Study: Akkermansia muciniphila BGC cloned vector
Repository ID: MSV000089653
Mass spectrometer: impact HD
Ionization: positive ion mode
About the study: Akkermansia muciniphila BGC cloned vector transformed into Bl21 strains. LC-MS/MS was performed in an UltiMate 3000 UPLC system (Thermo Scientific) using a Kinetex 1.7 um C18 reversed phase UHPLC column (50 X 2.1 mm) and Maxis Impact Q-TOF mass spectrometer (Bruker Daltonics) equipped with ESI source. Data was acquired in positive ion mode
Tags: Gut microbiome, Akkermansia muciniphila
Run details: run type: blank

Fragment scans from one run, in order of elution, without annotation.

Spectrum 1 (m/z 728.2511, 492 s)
87.0451[47] 99.0805[29] 115.0757[33] 117.0915[85] 137.1078[33] 157.1229[53] 166.1284[34] 175.1329[82] 186.1245[61] 215.1461[35] 233.1738[63] 409.7721[32] 439.2868[30] 475.3105[31] 496.3304[34] 518.3502[31] 525.3510[64] 554.3734[53] 554.8791[28] 555.8677[28] 583.3949[28] 612.4160[28] 679.4562[32] 724.7423[76] 724.9962[67] 725.2383[90] 725.7321[29] 728.2479[1000]

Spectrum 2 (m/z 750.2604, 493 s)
115.0757[27] 117.0906[52] 157.1210[29] 175.1326[44] 186.1254[25] 233.1742[35] 373.2358[19] 380.2463[25] 389.2502[20] 409.2650[22] 438.2843[25] 438.7930[26] 467.3072[31] 489.3170[28] 496.3264[32] 497.3338[25] 519.3336[21] 525.3477[36] 525.8532[20] 583.3942[27] 635.4213[23] 699.4790[21] 728.4989[24] 739.4865[21] 746.7592[48] 747.0095[31] 747.2603[25] 750.2603[1000]

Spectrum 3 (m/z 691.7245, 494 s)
117.0913[37] 137.1064[27] 157.1046[33] 157.1231[30] 166.1279[37] 175.1330[49] 233.1745[37] 273.1857[23] 342.2194[24] 351.2245[25] 371.2433[24] 373.2408[24] 380.2478[37] 402.2594[28] 409.2648[34] 431.2825[28] 447.2896[30] 467.3138[37] 496.3312[34] 525.3536[32] 547.3654[34] 554.3676[25] 554.8716[21] 641.4337[31] 679.4604[25] 688.4656[35] 688.7188[27] 691.7238[1000]

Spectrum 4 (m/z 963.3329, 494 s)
99.0800[42] 101.0984[20] 115.0733[19] 117.0931[45] 137.1075[25] 157.1216[29] 175.1336[76] 186.1234[29] 195.1480[18] 233.1744[27] 533.3492[19] 554.3641[26] 583.3974[16] 612.4132[24] 621.4208[19] 880.2689[31] 880.6056[28] 880.9529[30] 899.9616[19] 914.3040[31] 914.6363[51] 914.9675[56] 915.2969[25] 915.6213[18] 944.3249[17] 959.3232[27] 961.6799[26] 963.3317[1000]

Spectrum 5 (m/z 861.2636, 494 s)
81.0313[31] 99.0801[29] 108.0864[43] 115.0749[50] 117.0910[165] 157.1224[61] 166.1281[38] 175.1335[97] 186.1244[30] 215.1458[50] 233.1748[62] 291.2220[29] 302.2089[32] 380.2472[32] 389.2526[36] 409.2672[30] 467.3075[58] 496.3308[38] 505.3362[35] 525.8529[39] 554.3722[36] 554.8724[35] 563.3755[30] 621.4178[30] 679.4513[28] 737.5015[48] 795.5399[37] 861.2641[1000]

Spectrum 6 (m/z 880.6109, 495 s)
99.0811[8] 117.0913[13] 175.1333[9] 186.1249[10] 233.1761[8] 380.2464[9] 409.2669[14] 438.2885[17] 438.7889[8] 467.3103[15] 467.8131[13] 496.3287[18] 496.8317[10] 525.3514[22] 525.8533[10] 554.3708[14] 554.8749[9] 583.3923[16] 583.8925[9] 612.4128[14] 612.9153[10] 641.4340[10] 670.4557[10] 728.4978[8] 737.5046[8] 795.5462[7] 853.5853[11] 880.6110[1000]

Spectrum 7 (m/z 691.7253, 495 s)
99.0808[20] 108.0871[22] 115.0763[21] 117.0917[35] 137.1063[20] 175.1323[21] 186.1246[24] 215.1489[19] 373.2372[19] 389.2488[20] 402.2574[28] 409.2688[22] 429.2842[19] 431.2846[27] 438.2886[24] 447.2902[28] 467.3079[23] 496.3347[29] 525.8510[21] 547.3621[20] 554.3717[40] 583.3914[24] 583.8926[22] 605.9097[18] 612.4144[24] 612.9181[20] 688.4701[26] 691.7216[1000]

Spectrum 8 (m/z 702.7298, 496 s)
117.0907[23] 175.1320[31] 186.1225[19] 233.1741[17] 273.1895[16] 351.2291[16] 380.2469[27] 411.2709[23] 424.2737[24] 438.2919[22] 460.8044[23] 496.3300[22] 496.8297[15] 518.8467[15] 525.3435[23] 525.8578[17] 554.3811[20] 554.8735[16] 569.3763[29] 583.3940[25] 583.8892[16] 612.4166[20] 641.9376[20] 699.2209[22] 699.4769[40] 699.7183[18] 699.9827[21] 702.7294[1000]

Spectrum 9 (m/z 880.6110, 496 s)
117.0919[13] 157.1231[10] 175.1316[11] 186.1237[9] 233.1729[9] 380.2484[9] 409.2686[13] 438.2899[18] 438.7899[7] 467.3089[22] 467.8097[14] 496.3317[15] 496.8313[11] 525.3502[21] 525.8560[10] 554.3720[15] 554.8749[9] 583.3916[14] 583.8964[10] 612.4147[14] 641.4361[13] 670.4589[8] 670.9553[7] 737.5027[8] 795.5434[11] 853.5861[10] 878.9600[8] 880.6109[1000]

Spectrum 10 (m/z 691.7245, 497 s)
108.0864[28] 115.0761[19] 117.0915[47] 137.1075[20] 186.1229[18] 233.1724[32] 244.1665[19] 313.2011[20] 380.2464[32] 389.2513[19] 409.2707[24] 438.2848[34] 447.2892[18] 460.8060[20] 467.3129[32] 467.8109[24] 496.3280[23] 525.3507[23] 525.8633[17] 547.3598[16] 605.4058[21] 641.4383[18] 665.4390[18] 679.4567[26] 688.2203[34] 688.4648[52] 688.7133[21] 691.7221[1000]

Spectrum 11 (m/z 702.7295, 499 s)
99.0800[26] 117.0900[41] 166.1258[20] 175.1346[25] 233.1726[17] 380.2485[27] 409.2700[30] 409.7693[19] 431.2809[28] 447.2910[21] 453.2930[17] 460.2973[18] 467.3062[21] 482.3171[17] 496.3303[25] 496.8324[19] 525.3514[18] 525.8473[16] 540.3594[20] 547.3593[19] 554.8753[23] 583.3950[28] 598.9099[17] 612.4113[25] 641.4376[16] 699.4711[37] 699.7320[20] 702.7294[1000]

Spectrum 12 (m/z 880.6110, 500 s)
117.0909[12] 175.1338[12] 233.1752[8] 380.2472[9] 409.2666[10] 438.2897[19] 438.7892[8] 467.3101[18] 467.8108[12] 496.3320[17] 496.8331[12] 505.3326[8] 525.3525[16] 525.8507[11] 554.3743[19] 554.8759[9] 583.3919[14] 583.8995[8] 612.4118[14] 612.9154[8] 641.4357[12] 641.9372[7] 670.4528[9] 670.9590[9] 737.5047[8] 795.5421[8] 853.5878[13] 880.6111[1000]

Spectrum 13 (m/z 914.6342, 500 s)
99.0803[10] 117.0915[21] 157.1226[11] 175.1339[14] 186.1247[9] 233.1767[10] 409.2702[10] 431.2780[8] 438.2883[13] 460.3043[8] 467.3101[13] 489.3218[8] 496.3308[11] 518.3428[11] 525.3534[14] 547.3633[10] 554.3707[12] 554.8750[8] 583.3926[15] 583.8950[10] 605.4065[9] 605.9081[8] 612.4142[13] 641.4357[8] 670.4524[8] 911.6320[12] 912.6470[10] 914.6339[1000]

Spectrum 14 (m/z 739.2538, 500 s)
87.0451[13] 99.0804[17] 115.0758[22] 117.0904[37] 157.1220[21] 175.1338[25] 179.1155[14] 186.1232[19] 215.1478[14] 233.1734[29] 371.2383[13] 380.2430[19] 438.2893[21] 467.3105[19] 496.3283[16] 496.8347[15] 497.3288[14] 525.3546[16] 554.3787[16] 583.3950[16] 612.4189[15] 621.4212[13] 728.5001[14] 735.7484[24] 735.9991[26] 736.2498[29] 736.5017[18] 739.2530[1000]

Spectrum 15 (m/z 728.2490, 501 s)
81.0327[21] 108.0863[32] 115.0762[27] 117.0910[76] 166.1277[39] 175.1337[52] 185.1176[21] 186.1253[27] 215.1474[31] 233.1747[45] 291.2185[27] 380.2491[21] 389.2514[28] 402.2606[26] 409.2660[27] 438.2867[32] 460.2996[27] 467.3056[35] 487.3202[23] 496.3252[36] 525.3435[24] 612.4122[21] 620.4084[22] 724.7454[96] 724.9944[70] 725.2465[58] 725.4902[44] 728.2468[1000]

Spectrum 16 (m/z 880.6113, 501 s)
99.0805[8] 117.0917[13] 157.1225[8] 175.1336[10] 186.1254[9] 233.1750[7] 380.2466[9] 409.2667[13] 438.2881[14] 438.7899[8] 467.3090[17] 467.8092[9] 496.3295[18] 496.8312[12] 525.3508[14] 525.8521[11] 554.3743[16] 554.8710[11] 583.3914[11] 583.8976[9] 612.4124[12] 621.4177[7] 641.4351[11] 670.4543[11] 737.4990[7] 795.5438[8] 853.5882[9] 880.6110[1000]

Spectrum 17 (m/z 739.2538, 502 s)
99.0815[23] 117.0911[40] 157.1044[16] 157.1235[13] 175.1334[21] 233.1765[25] 244.1692[15] 371.2395[16] 380.2455[14] 409.2667[16] 416.2716[15] 438.2910[22] 467.3087[16] 496.3315[14] 518.3422[14] 525.3560[27] 525.8499[13] 526.3370[14] 554.3670[15] 612.4208[18] 613.4061[15] 641.4355[21] 735.7474[27] 736.0045[33] 736.2480[29] 736.4960[25] 737.5002[20] 739.2537[1000]

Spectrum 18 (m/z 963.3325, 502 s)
99.0812[18] 115.0762[17] 117.0924[26] 157.1230[29] 175.1315[19] 233.1751[20] 244.1692[14] 371.2439[14] 438.2885[17] 438.7919[13] 489.3157[13] 562.3719[13] 583.3960[14] 591.3916[21] 649.4384[14] 737.5098[15] 795.5396[15] 880.2746[18] 880.6069[29] 880.9508[20] 899.9586[19] 914.2979[23] 914.6326[20] 914.9702[37] 959.3253[13] 959.9916[15] 961.6827[13] 963.3334[1000]

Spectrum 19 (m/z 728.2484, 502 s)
81.0321[34] 87.0450[22] 99.0808[23] 108.0863[29] 115.0736[27] 117.0912[55] 157.1236[27] 175.1331[37] 186.1252[30] 233.1738[42] 313.1965[24] 389.2535[23] 438.2854[28] 447.2908[27] 467.3079[23] 496.3303[45] 496.8310[21] 525.3541[23] 555.3708[21] 583.3960[32] 621.4165[23] 679.4593[22] 724.7408[44] 724.9921[63] 725.2432[60] 725.4969[42] 725.7459[29] 728.2469[1000]

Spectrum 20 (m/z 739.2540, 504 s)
87.0446[13] 117.0924[24] 137.1073[13] 157.1227[17] 175.1324[23] 186.1236[12] 233.1764[18] 380.2499[15] 409.2710[21] 409.7717[12] 431.2785[15] 438.2868[27] 438.7955[14] 467.3096[13] 496.3279[24] 496.8345[12] 525.3488[24] 525.8576[13] 554.3685[18] 554.8725[13] 583.3953[23] 612.9105[19] 613.4023[13] 735.7515[31] 735.9995[20] 736.2509[32] 736.5028[26] 739.2527[1000]

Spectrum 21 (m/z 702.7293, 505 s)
115.0762[21] 117.0905[38] 157.1216[27] 175.1341[42] 186.1243[19] 233.1746[32] 409.2677[31] 433.2816[21] 438.2865[36] 447.2884[26] 453.2911[23] 467.3020[37] 483.9844[19] 489.3286[23] 496.8336[43] 511.3394[20] 540.3607[22] 554.3712[23] 554.8693[21] 576.8912[22] 612.4230[19] 612.9250[19] 641.4306[22] 699.2191[28] 699.4729[51] 699.7242[33] 699.9691[33] 702.7280[1000]

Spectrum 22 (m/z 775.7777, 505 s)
99.0787[25] 117.0918[50] 137.1036[26] 157.1222[46] 175.1344[62] 186.1290[38] 215.1451[32] 233.1764[35] 371.2415[43] 417.2593[26] 431.2773[34] 467.3130[26] 496.3319[41] 511.3286[26] 533.3470[26] 583.3906[30] 584.8901[25] 737.5063[29] 739.4971[39] 761.5120[31] 772.0079[36] 772.2695[94] 772.5259[117] 772.7735[80] 773.0231[56] 773.2777[47] 773.5229[36] 775.7770[1000]

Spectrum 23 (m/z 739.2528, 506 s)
99.0807[17] 115.0762[13] 117.0915[22] 157.1230[20] 166.1282[13] 175.1330[18] 233.1731[16] 313.1987[14] 402.2576[14] 409.2684[18] 410.2619[14] 438.2875[23] 439.2787[14] 496.3283[16] 496.8278[23] 525.3519[18] 554.3724[15] 554.8741[13] 583.3878[16] 583.8971[21] 612.9180[14] 613.4122[15] 702.7347[15] 735.7560[22] 735.9974[32] 736.2496[27] 736.4967[14] 739.2532[1000]

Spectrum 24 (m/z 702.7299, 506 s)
108.0861[28] 117.0915[47] 166.1282[20] 175.1326[48] 233.1729[27] 342.2186[26] 389.2533[22] 409.2674[25] 416.2771[24] 425.2737[19] 430.2774[20] 438.2894[23] 460.3055[25] 467.3026[28] 467.8070[28] 487.3313[26] 489.3188[28] 496.3314[54] 525.3467[24] 525.8477[24] 547.3637[24] 554.3729[45] 554.8792[29] 583.3992[30] 612.4097[27] 699.4686[25] 699.7245[26] 702.7288[1000]

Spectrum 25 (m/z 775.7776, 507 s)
99.0797[29] 115.0754[27] 117.0919[75] 157.1205[33] 175.1326[50] 215.1458[35] 233.1760[66] 373.2378[36] 431.2734[26] 489.3227[27] 533.3424[39] 554.3747[34] 569.8779[33] 583.3875[25] 584.3809[26] 739.2466[63] 739.5013[49] 761.0142[26] 761.7710[27] 772.0188[30] 772.2711[128] 772.5211[112] 772.7809[125] 773.0259[70] 773.2731[28] 773.5225[41] 774.1982[39] 775.7768[1000]

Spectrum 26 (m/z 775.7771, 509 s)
99.0802[37] 108.0854[27] 115.0749[36] 117.0896[43] 175.1322[42] 186.1225[39] 215.1482[31] 380.2428[24] 417.2647[32] 447.2829[26] 467.3083[34] 496.3353[33] 554.3664[26] 634.4293[24] 641.4305[29] 727.9790[33] 739.2473[29] 739.4949[44] 761.2700[31] 761.5122[29] 772.0242[42] 772.2735[97] 772.5232[138] 772.7692[101] 773.0234[40] 773.2740[43] 773.5252[41] 775.7756[1000]

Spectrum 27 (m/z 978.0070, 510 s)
87.0461[19] 99.0805[31] 115.0763[20] 117.0902[27] 157.1223[21] 175.1336[28] 467.3047[13] 468.3017[13] 475.3058[15] 519.3484[13] 525.3497[18] 554.3765[16] 584.3903[18] 642.4291[14] 729.4940[14] 795.5279[13] 853.5833[14] 880.2815[13] 880.6063[15] 900.2936[15] 914.2941[14] 914.6296[29] 914.9627[24] 915.2961[23] 929.3040[15] 929.9785[17] 976.3500[15] 978.0061[1000]

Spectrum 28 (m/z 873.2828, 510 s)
117.0910[401] 157.1213[427] 175.1333[326] 186.1238[330] 233.1747[334] 244.1673[319] 380.2456[518] 409.2693[764] 438.2893[908] 438.7898[449] 447.2943[438] 467.3094[1000] 467.8105[390] 496.3313[897] 496.8305[581] 525.3507[843] 525.8522[594] 554.3723[758] 554.8744[386] 583.3933[585] 583.8954[502] 612.4105[558] 641.4373[367] 641.9410[378] 670.4543[350] 853.5822[393] 871.2678[627] 871.5978[375]

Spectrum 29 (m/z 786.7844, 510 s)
99.0809[21] 108.0856[33] 115.0751[26] 117.0909[25] 133.0862[29] 157.1214[27] 175.1339[39] 177.1208[22] 233.1731[34] 395.2483[19] 489.3224[19] 525.3495[24] 525.8511[23] 621.4174[19] 641.4362[19] 728.2404[23] 739.2546[18] 739.4995[28] 750.7551[19] 773.0261[19] 783.5330[97] 783.7814[46] 783.8787[86] 784.0312[40] 784.2070[79] 784.2930[33] 784.5397[60] 786.7837[1000]

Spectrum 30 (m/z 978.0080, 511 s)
99.0816[16] 117.0910[31] 157.1232[31] 175.1336[16] 233.1798[21] 410.2526[13] 417.2682[14] 438.2874[13] 439.2758[14] 497.3209[13] 525.3558[21] 554.3764[16] 583.8867[13] 584.3813[18] 612.4166[14] 671.4512[14] 700.9678[16] 728.4927[12] 737.5041[13] 758.5126[13] 914.2982[21] 914.6343[36] 914.9686[37] 915.2997[14] 929.3060[15] 929.6580[15] 948.3253[12] 978.0095[1000]

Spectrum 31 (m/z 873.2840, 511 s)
117.0918[596] 175.1336[445] 186.1246[365] 233.1761[271] 380.2456[468] 389.2513[316] 409.2686[573] 409.7709[278] 438.2885[776] 438.7894[333] 447.2913[285] 467.3102[1000] 467.8113[456] 496.3297[817] 496.8338[373] 525.3504[786] 525.8543[352] 554.3737[691] 554.8757[285] 583.3950[594] 583.8943[388] 612.4143[541] 641.4356[475] 670.4537[302] 795.5443[321] 870.9384[303] 871.2684[432] 871.6034[340]

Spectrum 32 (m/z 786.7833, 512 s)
108.0886[22] 115.0764[26] 117.0897[44] 175.1335[39] 186.1272[28] 215.1469[28] 233.1754[46] 392.2578[23] 409.2685[30] 438.2910[27] 467.3128[33] 469.9652[22] 496.3340[28] 525.3499[24] 554.3777[25] 583.8968[23] 737.4977[25] 739.5066[26] 750.0078[25] 783.0251[35] 783.2781[47] 783.5360[131] 783.7806[57] 783.8698[107] 784.0342[37] 784.2052[117] 784.5457[87] 786.7828[1000]

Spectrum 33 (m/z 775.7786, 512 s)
99.0800[33] 115.0757[52] 117.0911[67] 157.1220[43] 175.1343[42] 186.1235[46] 195.1485[26] 233.1760[39] 371.2411[30] 409.2637[26] 432.2735[23] 467.3096[36] 482.3064[23] 525.3521[24] 554.8677[25] 612.4102[31] 728.4968[36] 728.7477[28] 728.9936[27] 739.4920[25] 761.0076[25] 761.5129[30] 772.0245[51] 772.2725[127] 772.5225[97] 772.7789[75] 773.0276[88] 775.7783[1000]

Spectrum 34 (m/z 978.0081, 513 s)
87.0459[22] 99.0803[27] 115.0749[14] 117.0911[33] 157.1240[17] 175.1333[17] 206.1384[16] 233.1727[18] 447.2818[14] 496.3276[17] 496.8293[18] 525.3491[21] 526.3383[14] 555.3698[16] 562.3701[15] 613.4039[17] 613.9135[14] 641.4363[15] 880.9491[15] 900.6335[20] 914.2991[26] 914.6331[36] 914.9688[32] 948.6537[15] 963.3360[15] 973.9971[18] 974.3531[15] 978.0095[1000]

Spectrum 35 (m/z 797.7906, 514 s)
87.0457[38] 115.0768[40] 117.0929[76] 157.1210[36] 175.1333[36] 233.1756[38] 351.2234[37] 380.2490[33] 389.2531[31] 409.2657[44] 409.7676[32] 438.2884[64] 438.7874[37] 467.3071[41] 496.3322[41] 496.8307[39] 525.3522[61] 554.3718[54] 583.3902[50] 612.4132[35] 621.4163[30] 641.9443[36] 679.4702[36] 728.2437[30] 794.0364[35] 794.2057[33] 794.5320[51] 797.7912[1000]

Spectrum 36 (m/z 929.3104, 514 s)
99.0809[18] 115.0751[19] 117.0910[22] 157.1223[29] 175.1325[20] 233.1734[19] 380.2501[16] 431.2795[16] 467.3134[18] 496.3336[29] 525.3520[19] 547.3641[17] 554.3740[25] 554.8770[23] 583.3921[26] 612.4163[29] 641.4326[16] 839.5677[16] 880.6110[27] 880.9434[26] 881.2776[18] 899.6168[24] 899.9601[33] 900.2871[32] 900.6269[22] 911.6296[18] 914.3004[17] 929.3099[1000]

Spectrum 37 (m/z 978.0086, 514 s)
99.0811[19] 115.0749[13] 117.0910[16] 157.1247[16] 175.1341[18] 186.1245[21] 438.2933[13] 467.3105[12] 489.3193[13] 525.3529[16] 525.8506[13] 562.3779[16] 584.3810[19] 612.9143[13] 613.4073[14] 642.9227[12] 678.9614[13] 700.4709[16] 899.9590[15] 914.2963[27] 914.6346[41] 914.9628[27] 915.3049[19] 928.9658[12] 929.3121[21] 929.6542[13] 976.3701[17] 978.0098[1000]

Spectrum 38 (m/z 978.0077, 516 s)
99.0803[22] 115.0765[23] 117.0900[24] 137.1059[17] 157.1227[26] 175.1327[19] 186.1268[19] 273.1870[14] 409.2689[14] 467.3125[13] 496.3307[14] 525.3469[19] 526.3441[13] 533.3427[15] 554.3672[19] 563.3674[13] 584.3824[12] 613.4125[13] 900.2930[14] 914.3082[18] 914.6357[43] 914.9622[25] 929.3149[14] 929.9803[16] 973.9931[12] 974.3392[14] 974.6735[13] 978.0086[1000]

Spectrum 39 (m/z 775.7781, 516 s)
99.0823[25] 117.0905[52] 157.1243[26] 166.1296[25] 175.1343[23] 186.1266[22] 233.1774[23] 380.2529[23] 402.2555[20] 431.2837[23] 447.2950[21] 467.3115[30] 511.3377[20] 518.3469[25] 526.3443[22] 540.3605[23] 583.3949[24] 739.2508[43] 739.4984[28] 761.5126[20] 772.0275[44] 772.2738[105] 772.5267[95] 772.7704[57] 773.0256[30] 773.2692[25] 773.5107[25] 775.7773[1000]

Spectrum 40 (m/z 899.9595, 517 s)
99.0803[16] 117.0916[20] 175.1334[23] 186.1242[11] 233.1756[14] 380.2435[12] 409.2674[10] 438.2896[18] 467.3109[19] 467.8106[11] 496.3289[22] 496.8303[12] 525.3500[17] 525.8509[11] 554.3691[19] 554.8727[17] 583.3922[15] 612.4111[15] 641.4365[15] 737.5040[10] 795.5461[13] 880.2774[26] 880.6103[28] 880.9448[30] 881.2800[17] 896.2844[17] 896.6227[13] 899.9589[1000]

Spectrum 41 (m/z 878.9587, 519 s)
117.0917[244] 175.1339[237] 186.1242[170] 233.1772[236] 380.2455[221] 409.2691[225] 438.2915[315] 438.7936[184] 467.3097[449] 467.8112[242] 496.3314[508] 496.8308[260] 525.3529[288] 525.8514[210] 554.3716[343] 554.8808[205] 583.3933[339] 583.8931[213] 612.4139[311] 612.9164[174] 641.4378[188] 737.5067[222] 853.5900[213] 875.6049[618] 875.9424[659] 876.2740[1000] 876.6107[692] 876.9349[250]

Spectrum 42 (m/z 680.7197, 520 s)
108.0849[29] 115.0759[34] 117.0927[46] 175.1317[30] 177.1196[27] 186.1227[43] 233.1756[35] 244.1655[28] 371.2401[30] 380.2423[45] 389.2520[26] 409.2687[40] 438.2877[58] 438.7962[28] 447.2951[44] 467.3095[51] 496.3314[83] 496.8381[26] 505.3265[27] 525.8538[29] 554.3743[64] 583.8931[27] 612.4165[33] 677.2147[65] 677.4646[66] 677.7115[62] 677.9737[51] 680.7170[1000]

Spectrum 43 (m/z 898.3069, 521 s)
117.0918[181] 157.1221[139] 175.1331[120] 233.1751[116] 380.2484[100] 409.2696[109] 438.2893[182] 467.3091[171] 467.8135[112] 496.3334[175] 525.3513[200] 525.8505[160] 554.3724[167] 554.8717[106] 583.3932[174] 612.4149[147] 641.4384[93] 670.4579[104] 728.4976[105] 880.2766[131] 880.6115[164] 880.9462[139] 894.9540[644] 895.2861[945] 895.6225[1000] 895.9536[632] 896.2855[270] 896.6179[163]

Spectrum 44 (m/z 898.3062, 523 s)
117.0908[103] 175.1333[109] 186.1243[125] 409.2657[123] 438.2892[211] 438.7912[108] 467.3102[206] 467.8127[104] 496.3296[221] 496.8351[106] 525.3520[220] 525.8542[117] 554.3741[203] 583.3941[135] 612.4113[102] 612.9166[120] 670.4592[103] 795.5390[113] 853.5881[104] 880.2764[139] 880.6060[164] 894.9507[555] 895.2884[783] 895.6194[1000] 895.9531[528] 896.2916[330] 896.6154[181] 898.3055[106]

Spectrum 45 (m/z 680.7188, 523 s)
81.0329[27] 108.0859[44] 117.0913[48] 137.1085[23] 166.1292[25] 186.1238[39] 215.1491[38] 380.2468[48] 389.2545[41] 409.2708[34] 429.2802[23] 438.2880[62] 447.2948[38] 467.3070[42] 467.8095[26] 496.3280[41] 525.3567[27] 545.3708[27] 554.8735[29] 583.3964[27] 583.8931[27] 641.9453[33] 670.4672[25] 677.2104[45] 677.4645[52] 677.7114[68] 677.9611[38] 680.7172[1000]

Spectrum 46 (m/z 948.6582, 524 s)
99.0806[41] 115.0767[30] 117.0909[45] 157.1208[38] 175.1341[35] 233.1766[29] 438.2876[28] 460.3029[20] 496.3352[25] 525.3521[20] 554.3663[21] 612.9215[20] 880.2711[21] 895.2912[21] 895.6255[29] 899.6235[34] 899.9569[55] 900.3022[32] 900.6175[21] 900.9584[22] 928.9668[36] 929.3101[48] 929.6424[39] 929.9807[37] 944.6572[43] 944.9844[40] 945.3232[46] 948.6563[1000]

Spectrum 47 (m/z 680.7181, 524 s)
99.0821[26] 108.0876[28] 117.0906[64] 175.1308[31] 233.1756[44] 244.1685[21] 380.2481[32] 389.2497[26] 409.2687[39] 409.7734[24] 438.2928[30] 438.7888[39] 467.3103[27] 496.3334[44] 496.8315[39] 518.3389[23] 525.3505[28] 554.3713[27] 583.3903[32] 583.8989[32] 612.4193[25] 621.4135[27] 670.9634[34] 677.2261[22] 677.4703[37] 677.7151[42] 677.9579[22] 680.7173[1000]

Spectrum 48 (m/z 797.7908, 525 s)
99.0810[65] 117.0920[80] 157.1210[44] 175.1330[77] 371.2408[45] 380.2434[37] 409.2715[43] 415.9354[38] 438.2903[52] 467.3107[51] 468.2922[31] 496.3288[47] 525.3483[43] 554.3710[46] 554.8768[42] 583.3927[48] 612.4109[31] 641.4389[40] 641.9446[44] 699.4750[47] 728.4913[37] 739.2678[41] 775.5216[38] 775.7883[34] 794.2836[58] 794.5421[64] 794.7911[45] 797.7892[1000]

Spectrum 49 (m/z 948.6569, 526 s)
99.0806[38] 108.0873[25] 115.0767[26] 117.0904[30] 175.1330[75] 186.1244[29] 518.3439[21] 525.3574[26] 525.8560[22] 554.8702[24] 598.3940[25] 612.9206[24] 627.4254[29] 641.4377[29] 641.9301[22] 795.5474[21] 899.6281[38] 899.9630[62] 900.2932[36] 900.6280[43] 928.9705[28] 929.3168[46] 929.6539[49] 929.9858[26] 944.6494[42] 944.9814[35] 945.3261[37] 948.6572[1000]

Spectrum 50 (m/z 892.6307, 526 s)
115.0756[319] 117.0911[621] 175.1331[476] 186.1247[482] 380.2476[487] 389.2518[400] 409.2672[704] 438.2881[787] 438.7899[314] 467.3091[1000] 467.8106[342] 496.3293[973] 496.8303[453] 525.3519[886] 525.8501[378] 554.3713[676] 554.8724[552] 583.3931[561] 583.8965[364] 612.4135[488] 612.9180[321] 641.4344[429] 670.4576[408] 699.4819[296] 853.5826[300] 890.2819[466] 890.6165[743] 890.9477[672]

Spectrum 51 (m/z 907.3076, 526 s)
99.0806[423] 115.0751[433] 117.0912[631] 157.1246[388] 175.1321[453] 186.1255[473] 409.2688[432] 431.2806[766] 438.2859[558] 460.3013[459] 460.8069[401] 467.3098[706] 489.3235[543] 496.3299[788] 496.8312[408] 518.3452[476] 525.3505[751] 525.8520[377] 547.3638[631] 554.3713[572] 576.3845[374] 583.3969[457] 605.4015[403] 634.4261[385] 880.9417[418] 904.9565[513] 905.2878[1000] 905.6213[789]
